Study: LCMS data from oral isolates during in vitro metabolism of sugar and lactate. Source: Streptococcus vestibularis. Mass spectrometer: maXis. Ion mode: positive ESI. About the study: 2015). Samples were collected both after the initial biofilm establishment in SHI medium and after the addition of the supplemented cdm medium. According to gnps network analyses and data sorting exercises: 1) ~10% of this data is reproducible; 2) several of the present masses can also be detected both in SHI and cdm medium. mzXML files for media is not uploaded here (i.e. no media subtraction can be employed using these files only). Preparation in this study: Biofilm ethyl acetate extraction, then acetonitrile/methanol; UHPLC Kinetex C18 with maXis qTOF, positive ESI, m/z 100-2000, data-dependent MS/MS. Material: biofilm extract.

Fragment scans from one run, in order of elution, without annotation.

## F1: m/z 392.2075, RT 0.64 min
|MZ|Int.|
|---|---|
|117.0662|16.6|
|145.0602|15.7|
|147.1137|17.9|
|149.0191|25.7|
|171.0787|14.4|
|193.0583|21.0|
|244.1719|11.9|
|255.1452|18.7|
|285.1182|17.0|
|309.1217|12.7|
|320.1747|100.0|
|320.6740|27.2|
|334.1788|34.1|
|383.1902|17.6|

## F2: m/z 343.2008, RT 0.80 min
|MZ|Int.|
|---|---|
|105.0316|12.5|
|127.0860|11.4|
|157.0946|13.1|
|187.1074|100.0|
|188.1089|9.4|
|201.1010|11.4|
|213.9960|7.4|
|227.1047|11.9|
|244.1267|27.7|
|246.0962|7.2|
|320.0959|7.3|
|325.1831|7.3|
|334.1110|7.3|
|343.1967|19.8|

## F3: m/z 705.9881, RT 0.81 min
|MZ|Int.|
|---|---|
|130.1052|16.5|
|234.1349|14.3|
|241.0830|14.3|
|293.9962|16.3|
|299.0717|14.8|
|395.9451|17.8|
|402.8815|15.3|
|455.1151|18.3|
|540.0140|16.1|
|561.0399|14.8|
|563.0167|13.8|
|582.0062|15.8|
|644.0087|100.0|
|705.9778|44.4|

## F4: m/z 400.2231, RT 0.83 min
|MZ|Int.|
|---|---|
|127.0856|31.1|
|155.0775|40.6|
|242.0965|20.2|
|244.1279|100.0|
|245.1315|21.8|
|297.1877|20.9|
|301.1498|25.5|
|325.1878|32.3|
|348.1255|17.6|
|365.1229|17.2|
|367.9940|20.0|
|368.9916|19.5|
|378.0132|19.0|
|400.2201|90.2|

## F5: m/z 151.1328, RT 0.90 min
|MZ|Int.|
|---|---|
|79.0570|5.4|
|91.0514|4.7|
|100.9940|6.8|
|110.9752|4.6|
|116.0661|5.3|
|117.0394|5.8|
|120.0827|9.7|
|121.0837|4.9|
|128.9816|5.4|
|132.0011|10.8|
|134.0959|35.2|
|135.1032|100.0|
|136.1068|18.8|
|151.1293|26.2|

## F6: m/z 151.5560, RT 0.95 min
|MZ|Int.|
|---|---|
|107.0641|7.5|
|116.9274|7.7|
|117.0415|9.2|
|120.0798|18.1|
|122.0173|9.1|
|132.0042|14.3|
|133.0752|9.9|
|134.0965|55.6|
|135.1035|100.0|
|136.1082|31.3|
|137.1115|7.1|
|139.0619|7.0|
|146.0978|7.3|
|147.0133|10.2|

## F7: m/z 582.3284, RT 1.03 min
|MZ|Int.|
|---|---|
|129.0993|100.0|
|139.0854|40.0|
|171.0806|44.1|
|197.1221|40.0|
|215.1386|67.1|
|226.1591|34.7|
|240.1322|88.8|
|331.9582|45.3|
|347.1198|38.2|
|357.1806|35.3|
|403.6527|44.7|
|431.0433|37.1|
|449.0565|46.5|
|534.0599|40.0|

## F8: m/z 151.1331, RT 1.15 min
|MZ|Int.|
|---|---|
|107.9623|5.7|
|109.0901|6.0|
|118.9808|4.1|
|120.0827|5.6|
|121.0257|3.7|
|121.0757|6.0|
|132.0045|4.9|
|132.0784|4.7|
|134.0962|27.5|
|135.1038|100.0|
|136.1079|12.8|
|136.9740|5.2|
|139.0291|6.2|
|151.1297|21.8|

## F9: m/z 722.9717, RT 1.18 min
|MZ|Int.|
|---|---|
|195.0043|17.3|
|195.9057|15.0|
|199.1109|19.8|
|341.0620|18.1|
|395.9727|14.7|
|414.2735|31.4|
|443.4819|18.4|
|455.9826|15.0|
|459.7556|15.3|
|474.4826|17.8|
|582.7697|16.4|
|603.9487|16.7|
|644.0081|100.0|
|714.0717|18.1|

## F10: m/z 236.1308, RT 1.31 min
|MZ|Int.|
|---|---|
|113.9617|11.7|
|115.9632|11.5|
|119.0773|11.5|
|143.0843|11.2|
|167.0902|19.7|
|171.0129|11.9|
|173.0987|12.3|
|177.0088|11.9|
|190.1211|100.0|
|191.0284|11.7|
|212.0006|11.3|
|212.9463|12.5|
|225.0942|12.1|
|234.0701|12.9|

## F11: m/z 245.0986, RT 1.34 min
|MZ|Int.|
|---|---|
|141.0639|27.8|
|153.0660|7.1|
|168.9191|5.4|
|168.9890|6.1|
|171.1196|7.8|
|184.1165|6.2|
|188.0745|6.3|
|189.1336|12.1|
|191.9262|5.5|
|194.0495|6.0|
|197.0918|100.0|
|198.0950|19.9|
|233.1158|5.7|
|245.0974|17.7|

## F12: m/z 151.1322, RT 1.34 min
|MZ|Int.|
|---|---|
|108.0782|9.7|
|111.0109|9.7|
|113.0330|7.9|
|115.0221|8.9|
|116.9318|11.9|
|119.0525|9.7|
|120.0164|8.4|
|120.0830|13.0|
|121.0871|10.6|
|132.0059|10.5|
|134.0959|31.3|
|135.1040|100.0|
|136.1060|14.9|
|151.1321|33.4|

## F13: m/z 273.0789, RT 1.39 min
|MZ|Int.|
|---|---|
|149.0667|47.6|
|171.1151|60.2|
|175.0101|42.9|
|189.0203|39.3|
|199.0324|39.3|
|201.9800|54.2|
|209.0625|100.0|
|213.0683|48.2|
|220.0736|41.1|
|245.0779|59.0|
|251.0757|57.2|
|255.0657|76.8|
|256.1434|42.3|
|263.0950|56.0|

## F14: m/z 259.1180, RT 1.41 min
|MZ|Int.|
|---|---|
|90.0628|44.3|
|107.0503|88.5|
|108.9988|46.6|
|111.0780|44.3|
|125.0723|48.9|
|150.0541|45.0|
|150.0915|55.7|
|167.0800|100.0|
|176.9823|46.6|
|211.0715|48.1|
|244.1115|45.0|
|257.0893|69.5|
|257.1350|45.8|
|257.2435|88.5|

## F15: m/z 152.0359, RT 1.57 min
|MZ|Int.|
|---|---|
|106.0621|8.6|
|107.0771|7.5|
|110.9732|7.6|
|120.0775|10.5|
|121.0871|8.3|
|129.0247|13.0|
|132.0070|15.3|
|134.0205|9.1|
|134.0941|40.1|
|135.1042|67.2|
|136.1097|22.7|
|137.1093|11.4|
|150.0600|8.6|
|150.1270|100.0|

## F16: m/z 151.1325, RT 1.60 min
|MZ|Int.|
|---|---|
|92.0512|9.1|
|93.0730|10.1|
|106.0642|9.3|
|111.0193|10.0|
|120.0802|14.8|
|123.0705|10.0|
|132.0024|14.8|
|132.0808|10.3|
|134.0228|10.7|
|134.0952|48.0|
|135.1029|100.0|
|136.1059|28.3|
|147.0448|10.7|
|151.1302|36.3|

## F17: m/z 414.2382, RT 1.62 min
|MZ|Int.|
|---|---|
|124.0372|11.0|
|130.0497|13.1|
|143.1204|15.8|
|147.0809|13.7|
|159.0775|14.2|
|213.9669|11.9|
|244.1298|100.0|
|245.1310|19.8|
|313.2186|11.9|
|325.0930|11.0|
|359.2471|12.0|
|364.0741|11.5|
|370.0717|12.0|
|397.8760|12.6|

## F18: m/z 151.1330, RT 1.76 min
|MZ|Int.|
|---|---|
|93.0583|7.8|
|94.0670|9.0|
|108.0782|8.2|
|109.0175|8.4|
|116.9296|9.0|
|120.0788|22.6|
|121.0289|24.1|
|128.0206|7.4|
|130.0099|7.8|
|134.0980|45.1|
|135.1038|100.0|
|136.1078|20.0|
|149.0229|7.8|
|151.1324|19.2|

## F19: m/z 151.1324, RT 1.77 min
|MZ|Int.|
|---|---|
|95.0772|7.3|
|107.0873|7.5|
|110.0088|5.8|
|120.0120|6.9|
|120.0791|10.8|
|121.0301|11.3|
|121.1090|6.3|
|122.0834|5.8|
|134.0956|35.9|
|134.9437|8.3|
|135.1046|100.0|
|136.1105|15.9|
|139.0137|5.8|
|151.1316|31.0|

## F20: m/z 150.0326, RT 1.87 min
|MZ|Int.|
|---|---|
|89.9363|7.9|
|92.9814|9.7|
|105.0581|8.2|
|107.0708|7.3|
|111.0151|10.0|
|117.0910|7.5|
|118.0578|7.1|
|120.0790|10.1|
|124.0371|10.5|
|132.0041|12.6|
|134.0961|36.2|
|135.1045|100.0|
|136.1063|13.0|
|138.0944|7.8|

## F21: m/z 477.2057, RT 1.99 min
|MZ|Int.|
|---|---|
|235.0725|10.6|
|253.0865|28.7|
|271.0973|16.7|
|272.1004|8.3|
|281.0817|43.6|
|282.0841|10.9|
|283.1047|33.5|
|284.1085|7.2|
|289.1046|22.8|
|299.0915|100.0|
|300.0943|16.8|
|317.1011|76.5|
|318.1011|12.7|
|477.1997|34.2|

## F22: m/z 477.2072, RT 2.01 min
|MZ|Int.|
|---|---|
|197.1292|9.4|
|235.0752|13.8|
|253.0866|15.5|
|271.0961|15.5|
|281.0794|62.9|
|282.0852|11.5|
|283.1055|75.5|
|284.1069|9.9|
|289.1065|22.8|
|299.0909|100.0|
|300.0963|11.9|
|317.1007|84.2|
|318.1006|23.7|
|461.2207|9.1|

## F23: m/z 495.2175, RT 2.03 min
|MZ|Int.|
|---|---|
|235.0750|24.5|
|254.0575|16.1|
|269.0555|14.8|
|271.0779|24.4|
|280.0989|14.9|
|281.0814|32.9|
|289.1060|19.1|
|299.0901|100.0|
|315.0645|40.3|
|317.0995|37.0|
|318.1037|14.6|
|465.1758|29.0|
|477.2003|54.2|
|478.1953|23.3|

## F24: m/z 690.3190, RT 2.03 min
|MZ|Int.|
|---|---|
|271.0691|22.5|
|297.0525|33.0|
|298.0695|34.1|
|315.0649|37.4|
|316.0796|51.4|
|334.0918|100.0|
|493.1712|69.9|
|494.1833|59.1|
|495.1792|28.8|
|496.1662|18.4|
|497.1703|20.9|
|512.1984|86.5|
|513.1950|35.4|
|687.4227|15.5|

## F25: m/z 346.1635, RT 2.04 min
|MZ|Int.|
|---|---|
|169.1420|14.2|
|194.0218|14.8|
|197.1281|46.7|
|240.1385|14.4|
|248.1050|15.0|
|253.0863|21.8|
|257.1046|100.0|
|266.1153|21.4|
|271.0897|17.0|
|281.0800|31.5|
|299.0718|42.1|
|317.0836|65.9|
|335.0919|59.9|
|346.1685|14.6|

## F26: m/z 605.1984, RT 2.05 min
|MZ|Int.|
|---|---|
|261.1215|17.3|
|280.0956|100.0|
|299.0699|76.0|
|317.0787|49.7|
|318.0872|11.7|
|335.0913|49.3|
|345.0743|99.2|
|346.0785|18.4|
|363.0852|89.5|
|410.1554|20.1|
|411.1535|11.5|
|559.1846|27.2|
|560.1816|16.8|
|589.2131|12.7|

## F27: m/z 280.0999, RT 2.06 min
|MZ|Int.|
|---|---|
|107.0502|100.0|
|126.0212|34.8|
|136.0059|35.8|
|136.0732|93.6|
|162.1064|35.3|
|193.0253|40.7|
|197.1275|53.4|
|218.0178|43.1|
|219.1086|72.5|
|221.1290|34.8|
|229.0530|46.1|
|234.1153|34.8|
|243.1175|34.3|
|261.1215|98.5|

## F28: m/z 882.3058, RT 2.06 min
|MZ|Int.|
|---|---|
|317.0812|22.2|
|333.0507|79.9|
|335.0526|20.1|
|335.0905|23.1|
|361.0486|100.0|
|362.0619|69.6|
|363.0499|21.5|
|380.0762|50.2|
|381.0764|35.9|
|575.1542|44.2|
|576.1581|21.7|
|621.1523|25.8|
|622.1750|95.0|
|623.1776|25.0|

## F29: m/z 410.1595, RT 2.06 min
|MZ|Int.|
|---|---|
|107.0482|16.1|
|136.0769|9.2|
|222.9983|6.7|
|241.0059|8.2|
|261.1236|12.1|
|280.0965|100.0|
|281.1016|7.6|
|282.0928|5.8|
|299.0753|14.3|
|317.0768|19.5|
|318.0850|6.1|
|329.0960|6.7|
|335.0917|19.6|
|336.0857|7.5|

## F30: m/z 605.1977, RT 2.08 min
|MZ|Int.|
|---|---|
|280.0955|10.3|
|299.0696|53.8|
|300.0747|12.1|
|317.0788|100.0|
|318.0832|19.1|
|335.0905|57.2|
|336.0914|10.3|
|345.0739|69.5|
|346.0774|17.8|
|363.0854|77.0|
|364.0873|23.8|
|410.1553|7.9|
|559.1820|24.9|
|560.1848|7.6|

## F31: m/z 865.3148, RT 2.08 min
|MZ|Int.|
|---|---|
|299.0696|20.1|
|317.0796|38.3|
|335.0905|31.0|
|343.0580|11.1|
|345.0744|100.0|
|346.0807|17.8|
|363.0843|85.0|
|364.0930|12.6|
|559.1865|32.8|
|560.1885|16.6|
|605.1892|93.2|
|606.1950|41.5|
|607.1979|20.0|
|608.1880|6.9|

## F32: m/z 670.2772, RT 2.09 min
|MZ|Int.|
|---|---|
|261.1223|3.6|
|280.0956|100.0|
|281.0959|8.2|
|282.0925|5.4|
|299.0659|3.2|
|317.0774|3.5|
|410.1535|33.7|
|410.6550|28.7|
|411.1528|3.7|
|412.1483|4.3|
|413.2613|5.5|
|430.6669|3.2|
|540.2065|9.5|
|540.7223|4.6|

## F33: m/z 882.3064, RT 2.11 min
|MZ|Int.|
|---|---|
|317.0820|19.8|
|361.0460|33.0|
|362.0638|77.8|
|380.0739|100.0|
|381.0791|37.0|
|382.0723|12.8|
|456.1273|13.1|
|576.1660|17.0|
|577.1651|16.7|
|602.0236|14.6|
|619.1958|15.6|
|620.1618|13.1|
|622.1770|87.8|
|623.1859|27.4|

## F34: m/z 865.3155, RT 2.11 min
|MZ|Int.|
|---|---|
|299.0664|11.6|
|300.0765|10.2|
|317.0811|21.1|
|318.0716|11.9|
|343.1087|12.8|
|345.0727|100.0|
|346.0827|29.6|
|363.0840|41.9|
|364.0981|14.6|
|559.1895|36.7|
|560.1883|10.6|
|605.1870|83.8|
|606.1975|48.9|
|607.2029|13.5|

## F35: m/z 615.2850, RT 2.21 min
|MZ|Int.|
|---|---|
|102.0568|12.8|
|129.1037|25.1|
|157.0982|14.9|
|181.0980|14.9|
|247.1095|46.8|
|248.1135|15.1|
|250.1589|18.6|
|286.1329|24.5|
|298.9821|15.4|
|352.1622|14.5|
|369.1766|13.9|
|439.1215|13.0|
|553.1110|15.1|
|615.2795|100.0|

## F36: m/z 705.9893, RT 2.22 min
|MZ|Int.|
|---|---|
|261.9312|7.4|
|309.9445|7.4|
|389.4262|9.9|
|416.2039|8.2|
|442.3093|8.3|
|506.9337|7.4|
|538.5629|7.7|
|578.1955|8.0|
|602.0172|16.4|
|622.0273|8.2|
|640.0031|7.6|
|644.0081|100.0|
|645.0106|16.7|
|704.0032|11.0|

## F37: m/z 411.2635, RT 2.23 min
|MZ|Int.|
|---|---|
|129.1083|11.7|
|158.9394|11.1|
|176.9929|11.5|
|208.0436|11.3|
|213.1227|100.0|
|296.1910|10.5|
|321.2006|10.5|
|323.2253|14.0|
|345.0134|10.5|
|359.2372|24.3|
|361.1257|13.4|
|367.0648|13.8|
|390.8767|13.8|
|395.1930|12.5|

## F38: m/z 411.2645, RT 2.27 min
|MZ|Int.|
|---|---|
|116.0704|26.6|
|155.0420|14.3|
|171.1456|15.5|
|173.0410|14.5|
|187.0717|15.3|
|199.1446|13.5|
|213.1238|100.0|
|257.0296|15.3|
|322.2250|16.0|
|349.1808|13.8|
|355.0674|19.5|
|359.2475|27.8|
|362.2838|13.8|
|384.2984|13.8|

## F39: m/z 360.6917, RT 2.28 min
|MZ|Int.|
|---|---|
|110.0711|100.0|
|142.1035|49.2|
|161.0009|50.8|
|166.0596|76.5|
|180.0961|54.7|
|192.9448|61.7|
|209.0869|51.6|
|221.0341|62.5|
|241.0799|54.7|
|251.1482|57.0|
|259.0340|56.3|
|306.1512|57.8|
|340.0006|60.9|
|358.0199|67.2|

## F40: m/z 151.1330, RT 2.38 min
|MZ|Int.|
|---|---|
|94.0631|9.3|
|105.0031|7.9|
|107.0070|8.0|
|110.0067|9.3|
|110.0610|8.7|
|115.0413|7.9|
|119.0568|8.4|
|120.0814|16.6|
|122.0961|9.7|
|132.0041|22.6|
|134.0596|9.7|
|134.0958|47.8|
|135.1038|100.0|
|151.1317|18.1|

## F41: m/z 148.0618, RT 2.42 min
|MZ|Int.|
|---|---|
|104.0508|14.2|
|105.0336|18.0|
|106.0052|16.1|
|108.0760|16.7|
|113.9616|21.1|
|116.9339|17.7|
|120.0785|15.8|
|121.0936|17.3|
|122.0195|18.9|
|124.0172|21.8|
|132.0027|69.7|
|134.0941|66.3|
|135.1033|100.0|
|138.0452|21.4|

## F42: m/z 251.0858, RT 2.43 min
|MZ|Int.|
|---|---|
|98.9841|68.4|
|109.0640|57.2|
|117.0135|61.2|
|137.0370|74.5|
|196.0673|70.4|
|213.0828|82.7|
|221.0704|60.2|
|227.1202|75.5|
|227.1427|70.4|
|232.1202|68.4|
|232.9213|64.3|
|237.0275|64.3|
|239.0694|59.2|
|249.1168|100.0|

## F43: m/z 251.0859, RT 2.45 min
|MZ|Int.|
|---|---|
|115.9675|13.0|
|120.0732|10.7|
|150.0516|14.2|
|161.0540|12.3|
|171.1222|14.2|
|181.0884|13.8|
|188.9464|12.5|
|206.9915|10.7|
|207.0516|11.7|
|222.9705|12.1|
|232.0627|12.1|
|245.0701|11.5|
|249.0773|13.2|
|251.0827|100.0|

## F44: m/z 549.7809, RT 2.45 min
|MZ|Int.|
|---|---|
|129.1046|45.2|
|159.0752|97.1|
|187.0721|100.0|
|315.1258|95.3|
|318.1406|43.5|
|339.0946|66.1|
|380.0694|43.5|
|390.8295|50.0|
|402.1591|78.0|
|414.2320|80.4|
|415.2384|50.0|
|456.2376|45.8|
|525.2161|48.8|
|548.0444|64.3|

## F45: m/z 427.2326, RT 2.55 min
|MZ|Int.|
|---|---|
|143.0792|41.5|
|157.0932|15.4|
|172.0738|14.9|
|211.1148|15.6|
|215.1195|14.9|
|255.1439|15.4|
|272.1703|17.2|
|281.1223|14.7|
|316.0780|17.2|
|330.0817|15.6|
|363.2023|100.0|
|363.6998|51.9|
|364.1994|19.3|
|404.2368|16.1|

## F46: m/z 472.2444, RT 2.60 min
|MZ|Int.|
|---|---|
|96.0831|5.1|
|127.0864|5.9|
|155.0813|8.0|
|205.0816|5.6|
|216.0738|4.7|
|265.1166|4.7|
|269.0357|6.0|
|302.1336|100.0|
|303.1365|13.8|
|325.1845|4.7|
|387.6609|4.9|
|426.9503|4.8|
|453.6949|4.8|
|472.2377|15.5|

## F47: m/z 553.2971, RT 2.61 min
|MZ|Int.|
|---|---|
|129.1023|24.1|
|155.0824|10.6|
|157.0948|13.0|
|266.1161|9.7|
|283.1387|13.3|
|285.1533|25.7|
|334.1813|20.2|
|342.1762|25.3|
|382.7051|19.6|
|466.7330|13.5|
|475.2444|33.8|
|475.7480|10.8|
|497.2812|9.8|
|553.2897|100.0|

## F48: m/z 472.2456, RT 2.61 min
|MZ|Int.|
|---|---|
|143.1187|9.9|
|155.0778|8.4|
|189.0832|12.4|
|282.1442|6.8|
|302.1346|100.0|
|303.1416|17.1|
|304.1384|13.5|
|371.2096|7.0|
|392.7045|6.3|
|415.1772|7.1|
|423.1059|6.8|
|428.4691|6.0|
|437.9212|7.4|
|472.2423|11.7|

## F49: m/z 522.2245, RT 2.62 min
|MZ|Int.|
|---|---|
|120.0805|22.6|
|129.1060|9.5|
|143.0794|35.1|
|148.0583|17.0|
|170.0461|14.8|
|171.0761|28.0|
|189.0887|9.4|
|205.0804|11.4|
|318.1277|100.0|
|318.2044|10.2|
|319.1330|19.9|
|370.1367|10.2|
|494.5049|9.7|
|522.2175|18.1|

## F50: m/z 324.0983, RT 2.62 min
|MZ|Int.|
|---|---|
|132.0876|14.1|
|166.0833|13.9|
|169.0174|15.6|
|172.8631|17.2|
|188.0420|14.6|
|216.0095|16.3|
|223.0032|14.1|
|249.2563|14.6|
|279.0273|14.1|
|279.0672|13.7|
|285.2813|16.5|
|286.2810|31.6|
|310.1515|16.3|
|324.0966|100.0|

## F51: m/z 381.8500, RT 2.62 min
|MZ|Int.|
|---|---|
|110.0704|15.1|
|173.0463|12.1|
|181.1018|11.9|
|266.1253|15.1|
|313.2032|24.3|
|313.9445|12.2|
|314.1756|15.0|
|323.1367|12.4|
|332.1277|12.6|
|332.2220|17.3|
|335.0938|12.2|
|357.9973|12.4|
|361.0233|12.2|
|381.8469|100.0|

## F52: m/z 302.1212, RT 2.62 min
|MZ|Int.|
|---|---|
|110.0693|6.3|
|121.9932|6.1|
|130.0647|100.0|
|131.0686|13.4|
|144.0669|5.4|
|158.0650|6.7|
|169.0872|5.8|
|170.0579|5.6|
|187.0853|5.3|
|225.0675|5.3|
|242.0914|6.6|
|275.1301|6.1|
|283.1111|7.5|
|284.1021|19.3|

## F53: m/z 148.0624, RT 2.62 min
|MZ|Int.|
|---|---|
|88.0196|12.0|
|108.0823|11.5|
|110.9731|12.2|
|116.0296|16.6|
|120.0796|12.7|
|122.0174|12.5|
|124.0172|16.2|
|130.0076|14.6|
|132.0014|35.3|
|132.0853|15.7|
|134.0955|100.0|
|135.0269|20.1|
|135.1020|88.0|
|146.0425|11.5|

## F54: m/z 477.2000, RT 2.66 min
|MZ|Int.|
|---|---|
|169.0924|10.8|
|172.0085|11.2|
|205.0604|11.2|
|235.0737|12.9|
|237.1243|14.9|
|251.0079|20.5|
|251.0804|100.0|
|263.0677|17.2|
|281.0701|18.3|
|289.1334|12.3|
|293.0660|10.3|
|364.2563|10.2|
|412.1231|12.2|
|418.0777|12.9|

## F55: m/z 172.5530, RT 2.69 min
|MZ|Int.|
|---|---|
|110.0265|17.0|
|119.0293|27.6|
|120.0774|22.3|
|128.0388|30.5|
|136.0752|16.3|
|137.0391|53.4|
|139.0549|16.3|
|143.0325|59.8|
|143.0707|17.0|
|146.0453|25.2|
|148.0455|17.4|
|152.0368|100.0|
|160.0679|16.3|
|161.0430|68.9|

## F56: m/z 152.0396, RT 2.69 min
|MZ|Int.|
|---|---|
|94.0766|5.8|
|120.0815|6.2|
|121.0848|5.4|
|125.0677|5.7|
|130.0257|5.5|
|132.0009|6.5|
|134.0573|6.4|
|134.0966|14.8|
|134.9436|6.9|
|135.1036|63.9|
|136.1042|23.5|
|137.0453|10.1|
|150.0134|6.0|
|150.1274|100.0|

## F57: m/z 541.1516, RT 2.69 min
|MZ|Int.|
|---|---|
|219.0464|15.8|
|237.0533|20.1|
|255.0621|19.4|
|267.0458|53.3|
|285.0586|81.5|
|303.0683|100.0|
|304.0665|17.9|
|305.0680|20.8|
|313.0497|17.9|
|331.0636|50.5|
|495.1400|78.7|
|496.1428|23.5|
|497.1419|17.5|
|525.1447|13.7|

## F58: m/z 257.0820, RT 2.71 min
|MZ|Int.|
|---|---|
|125.0703|9.0|
|137.0439|9.6|
|140.0352|8.1|
|145.1252|7.8|
|180.0583|8.2|
|181.0959|100.0|
|209.0811|8.6|
|219.0415|15.0|
|223.0002|9.0|
|227.0213|8.0|
|237.0506|10.9|
|238.0857|8.5|
|248.0794|10.6|
|255.1331|16.2|

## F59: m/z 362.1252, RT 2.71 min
|MZ|Int.|
|---|---|
|181.0975|100.0|
|182.0979|16.2|
|205.0547|12.5|
|229.1001|14.9|
|237.0535|21.0|
|248.0721|10.5|
|255.0665|18.0|
|257.0790|82.3|
|266.0787|10.4|
|267.0517|10.4|
|273.0738|10.6|
|285.0581|21.7|
|291.0746|13.4|
|303.0683|27.4|

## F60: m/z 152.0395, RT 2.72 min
|MZ|Int.|
|---|---|
|93.0524|5.2|
|107.0852|5.6|
|108.0471|4.7|
|112.9568|4.9|
|118.0621|5.0|
|120.0844|12.1|
|126.9779|5.3|
|128.0498|4.9|
|132.0038|4.9|
|134.0974|29.2|
|135.0060|6.0|
|135.1024|49.0|
|136.1064|16.2|
|150.1271|100.0|

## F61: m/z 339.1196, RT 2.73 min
|MZ|Int.|
|---|---|
|124.0413|100.0|
|140.1082|82.7|
|168.9630|82.7|
|214.0367|82.7|
|231.0360|89.3|
|257.0966|92.0|
|269.0879|97.3|
|275.0340|77.3|
|298.0297|81.3|
|299.0888|89.3|
|317.0978|78.7|
|319.2063|89.3|
|334.1000|78.7|
|337.1003|84.0|

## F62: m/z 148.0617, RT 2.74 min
|MZ|Int.|
|---|---|
|106.0091|10.9|
|107.0502|12.4|
|107.0811|13.6|
|116.9705|9.7|
|119.0546|8.2|
|122.1009|10.8|
|124.0416|11.7|
|127.0138|10.6|
|128.9862|9.9|
|132.0052|9.0|
|134.0960|38.4|
|134.9899|11.3|
|135.1044|100.0|
|146.0555|10.0|

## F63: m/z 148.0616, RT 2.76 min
|MZ|Int.|
|---|---|
|97.9965|13.8|
|103.0605|20.9|
|104.0062|14.1|
|106.0030|81.5|
|117.0545|16.3|
|120.0779|32.3|
|124.0149|16.9|
|132.0046|23.4|
|133.0890|18.2|
|134.0971|62.8|
|135.1038|100.0|
|136.1078|16.3|
|138.0874|16.0|
|146.0605|31.7|

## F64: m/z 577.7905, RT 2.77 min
|MZ|Int.|
|---|---|
|153.1024|22.9|
|187.1064|19.2|
|238.1187|25.6|
|270.1526|17.9|
|404.2010|26.7|
|407.6978|40.0|
|413.6986|20.1|
|430.7998|16.3|
|460.7035|17.4|
|484.7296|100.0|
|485.2317|39.8|
|485.7326|23.1|
|576.2891|23.5|
|577.7832|93.2|

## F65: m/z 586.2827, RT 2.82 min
|MZ|Int.|
|---|---|
|157.0907|11.3|
|240.0922|10.7|
|285.1523|14.4|
|326.8644|10.9|
|380.1160|12.4|
|394.7066|12.8|
|435.5133|11.5|
|455.9785|11.1|
|477.1978|19.3|
|539.5933|11.7|
|540.0095|12.6|
|565.7684|12.8|
|583.2745|13.1|
|586.2757|100.0|

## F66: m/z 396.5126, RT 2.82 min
|MZ|Int.|
|---|---|
|171.0311|61.2|
|187.0663|62.1|
|231.1178|60.4|
|254.0784|60.4|
|281.1123|90.5|
|282.9873|71.6|
|311.1300|66.4|
|320.0675|60.4|
|347.9139|59.5|
|356.1547|60.4|
|359.8486|72.4|
|372.2073|100.0|
|390.8490|64.7|
|393.1819|69.9|

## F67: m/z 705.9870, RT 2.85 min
|MZ|Int.|
|---|---|
|127.0834|12.3|
|333.8383|16.7|
|355.1639|11.7|
|444.0146|11.5|
|602.0211|17.5|
|619.9834|12.9|
|642.8057|12.3|
|644.0087|100.0|
|644.5628|14.4|
|645.0076|56.2|
|647.0764|12.3|
|674.7229|12.3|
|675.7831|11.7|
|705.9789|57.3|

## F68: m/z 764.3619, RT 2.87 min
|MZ|Int.|
|---|---|
|140.0683|10.7|
|260.1225|100.0|
|261.1286|16.3|
|365.1230|10.1|
|410.4745|10.5|
|430.7173|10.7|
|506.2261|10.5|
|506.7412|15.6|
|507.2162|11.0|
|584.2698|10.4|
|585.6946|11.4|
|692.8309|12.1|
|722.9606|12.4|
|764.3545|77.3|

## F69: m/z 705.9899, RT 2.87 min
|MZ|Int.|
|---|---|
|312.1735|12.9|
|397.1579|13.6|
|439.8977|13.4|
|478.9975|11.5|
|558.4786|11.3|
|582.0155|11.5|
|583.1928|10.8|
|638.9615|11.2|
|644.0094|100.0|
|644.2091|10.8|
|644.2899|11.5|
|702.0721|12.9|
|704.3784|12.1|
|705.9793|26.5|

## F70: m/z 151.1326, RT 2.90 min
|MZ|Int.|
|---|---|
|94.0631|9.1|
|120.0795|13.0|
|120.9536|6.5|
|122.0966|7.4|
|132.0040|10.9|
|133.0868|8.9|
|134.0956|69.3|
|134.9400|7.9|
|135.0316|6.8|
|135.1025|100.0|
|136.1062|29.7|
|148.1177|6.9|
|149.1105|8.5|
|151.1304|45.6|

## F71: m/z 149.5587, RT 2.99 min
|MZ|Int.|
|---|---|
|91.0533|8.0|
|94.0631|7.4|
|103.0342|9.6|
|104.0082|10.5|
|105.0602|10.5|
|110.0046|10.1|
|120.0807|25.5|
|122.9865|9.9|
|130.0640|8.3|
|130.9692|9.3|
|132.0038|9.3|
|134.0955|47.4|
|135.1050|100.0|
|136.1107|14.8|

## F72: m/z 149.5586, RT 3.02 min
|MZ|Int.|
|---|---|
|97.9906|8.1|
|100.9580|7.4|
|120.0820|6.0|
|124.0305|5.9|
|128.0544|9.1|
|129.0201|7.0|
|130.0620|7.4|
|130.9669|6.2|
|131.0603|5.5|
|132.0038|12.7|
|134.0961|48.1|
|134.9459|6.8|
|135.1037|100.0|
|136.1070|20.4|

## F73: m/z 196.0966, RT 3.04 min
|MZ|Int.|
|---|---|
|96.0148|12.8|
|100.0760|14.1|
|125.1033|13.7|
|135.0941|15.3|
|137.1092|13.5|
|148.9889|20.7|
|163.0223|16.2|
|163.0909|13.0|
|165.0921|14.6|
|178.0428|13.5|
|179.0027|14.8|
|188.9737|13.0|
|192.0254|14.8|
|196.0947|100.0|

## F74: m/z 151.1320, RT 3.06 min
|MZ|Int.|
|---|---|
|104.0528|5.3|
|120.0120|5.8|
|120.0777|5.5|
|121.0835|6.6|
|126.9555|5.7|
|128.0228|9.5|
|132.0021|9.6|
|134.0953|50.4|
|135.1034|100.0|
|136.1079|26.1|
|137.0859|4.9|
|138.0873|5.1|
|142.0323|7.9|
|151.1301|22.9|

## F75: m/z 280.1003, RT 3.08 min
|MZ|Int.|
|---|---|
|91.0514|11.2|
|108.0554|11.7|
|124.0083|12.0|
|133.9951|10.6|
|136.0393|11.1|
|143.9791|12.0|
|168.0485|11.7|
|177.0527|21.3|
|199.0688|12.2|
|237.0989|21.0|
|243.2322|11.4|
|261.1226|14.9|
|262.1148|12.5|
|280.0970|100.0|

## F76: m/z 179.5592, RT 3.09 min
|MZ|Int.|
|---|---|
|110.0277|14.0|
|115.0520|15.9|
|117.0573|14.0|
|132.0794|23.5|
|137.0346|13.8|
|137.0502|26.0|
|150.0370|18.8|
|159.0415|37.3|
|160.0744|17.5|
|161.1070|15.3|
|168.0481|100.0|
|169.0484|16.1|
|170.0409|13.8|
|177.0537|84.1|

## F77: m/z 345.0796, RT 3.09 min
|MZ|Int.|
|---|---|
|120.0796|14.5|
|144.0794|14.2|
|178.0827|16.1|
|211.0136|14.5|
|284.0644|14.7|
|285.2078|14.7|
|299.0663|50.8|
|317.0805|100.0|
|329.1205|14.9|
|335.0899|69.9|
|336.0906|18.9|
|337.1135|20.3|
|343.1012|19.6|
|345.0763|29.6|

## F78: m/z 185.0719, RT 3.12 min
|MZ|Int.|
|---|---|
|100.9880|21.8|
|109.0750|26.2|
|134.0528|78.2|
|138.1275|30.8|
|143.0589|74.9|
|152.0634|100.0|
|154.0156|30.6|
|161.0692|68.9|
|164.0755|31.1|
|165.0323|37.6|
|165.1371|40.2|
|173.0772|27.5|
|175.0791|68.1|
|183.1563|20.2|

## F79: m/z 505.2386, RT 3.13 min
|MZ|Int.|
|---|---|
|129.0992|9.6|
|193.1324|14.0|
|249.0899|25.6|
|267.1040|24.5|
|285.1138|22.6|
|286.1168|9.5|
|295.0966|66.4|
|303.1193|50.3|
|313.1058|93.1|
|314.1080|26.0|
|331.1161|100.0|
|332.1201|14.8|
|333.1261|8.6|
|477.2378|9.3|

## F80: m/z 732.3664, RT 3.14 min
|MZ|Int.|
|---|---|
|311.0657|24.8|
|312.0867|52.3|
|329.0810|34.5|
|330.0968|87.6|
|331.0993|18.7|
|348.1069|100.0|
|349.1106|30.1|
|493.2139|28.9|
|495.2098|20.5|
|521.2045|61.9|
|522.2195|59.3|
|523.2119|26.1|
|540.2330|70.5|
|541.2320|22.7|

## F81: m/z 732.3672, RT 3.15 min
|MZ|Int.|
|---|---|
|283.0625|13.3|
|312.0891|34.9|
|329.0761|17.3|
|330.0947|75.9|
|331.1011|18.4|
|348.1075|100.0|
|349.1137|30.7|
|493.2079|17.6|
|494.2153|13.1|
|521.2070|27.4|
|522.2197|55.0|
|523.2190|19.4|
|540.2333|89.7|
|541.2344|15.3|

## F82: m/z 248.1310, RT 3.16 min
|MZ|Int.|
|---|---|
|159.0119|38.3|
|160.0160|11.6|
|175.0339|10.3|
|177.0218|100.0|
|187.0092|11.7|
|193.1330|10.7|
|195.0342|19.8|
|205.0175|31.2|
|211.1453|64.8|
|216.1413|11.7|
|217.0773|12.2|
|223.0262|38.5|
|229.0431|13.3|
|241.0385|19.0|

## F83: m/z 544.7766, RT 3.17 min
|MZ|Int.|
|---|---|
|120.0793|23.2|
|157.0932|26.9|
|171.0766|40.7|
|244.1669|20.3|
|313.1036|19.4|
|331.1199|23.0|
|372.2216|30.5|
|442.7247|100.0|
|443.2295|70.8|
|465.7097|60.8|
|466.2124|25.6|
|505.2309|27.5|
|523.2397|23.7|
|544.7745|66.3|

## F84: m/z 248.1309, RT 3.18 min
|MZ|Int.|
|---|---|
|97.0669|14.4|
|106.0764|14.2|
|159.0093|66.5|
|160.0151|20.9|
|177.0204|100.0|
|179.0185|15.1|
|194.0027|14.4|
|195.0332|27.8|
|201.0505|24.1|
|205.0147|20.7|
|211.0262|22.8|
|212.1513|14.4|
|223.0262|27.8|
|241.0338|18.8|

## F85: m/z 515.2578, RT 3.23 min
|MZ|Int.|
|---|---|
|111.0759|15.6|
|130.1074|16.1|
|251.1293|17.0|
|318.1547|15.8|
|357.1956|19.4|
|386.9245|18.4|
|437.2067|100.0|
|437.7103|53.7|
|438.2112|21.3|
|438.7097|16.1|
|453.2074|15.8|
|459.5634|16.1|
|470.7185|17.3|
|515.2509|24.6|

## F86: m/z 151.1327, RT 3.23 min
|MZ|Int.|
|---|---|
|94.0264|5.3|
|94.0804|7.7|
|105.0561|5.7|
|117.0587|7.5|
|120.0786|14.3|
|124.0770|8.1|
|128.0193|5.9|
|128.9884|5.4|
|132.0006|5.8|
|134.0961|24.7|
|135.1044|100.0|
|136.1046|17.2|
|138.0897|6.8|
|151.1308|36.3|

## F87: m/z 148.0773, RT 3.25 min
|MZ|Int.|
|---|---|
|87.9636|10.5|
|100.0223|9.0|
|103.0558|16.3|
|106.0032|7.5|
|110.9794|9.8|
|120.0774|21.7|
|121.0837|7.3|
|124.0168|9.8|
|130.0257|8.9|
|132.0063|8.4|
|134.0977|41.8|
|135.1041|100.0|
|139.0314|7.3|
|145.0125|11.1|

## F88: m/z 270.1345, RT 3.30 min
|MZ|Int.|
|---|---|
|96.0792|37.7|
|109.0798|36.4|
|128.9862|39.5|
|136.9741|38.9|
|143.0707|37.7|
|211.1177|37.0|
|211.1441|100.0|
|215.1796|38.9|
|218.0736|36.4|
|229.2216|42.6|
|239.1187|41.3|
|248.1317|79.0|
|257.0392|40.7|
|257.1344|78.4|

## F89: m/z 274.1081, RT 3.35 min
|MZ|Int.|
|---|---|
|170.0624|4.1|
|211.1428|5.0|
|233.1259|100.0|
|234.1279|13.2|
|241.1214|3.2|
|249.1327|5.0|
|250.1251|3.6|
|251.1353|13.2|
|252.1440|4.3|
|257.1298|3.7|
|274.1053|8.3|

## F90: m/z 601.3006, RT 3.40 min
|MZ|Int.|
|---|---|
|113.0732|19.4|
|244.1660|24.4|
|342.1766|23.6|
|344.1490|19.7|
|348.1057|24.1|
|370.1960|25.2|
|390.4756|20.0|
|406.2079|21.6|
|414.2349|33.7|
|415.2384|25.7|
|486.1849|19.7|
|508.2645|100.0|
|508.7632|38.9|
|563.7679|18.9|

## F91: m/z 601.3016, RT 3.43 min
|MZ|Int.|
|---|---|
|285.1178|22.9|
|325.1057|13.2|
|414.2340|32.2|
|508.2585|55.5|
|508.7644|23.8|
|509.2560|17.4|
|525.7725|12.9|
|528.2259|12.9|
|549.2563|14.1|
|568.2894|18.2|
|584.2629|13.8|
|592.7865|13.1|
|593.9741|13.2|
|601.2947|100.0|
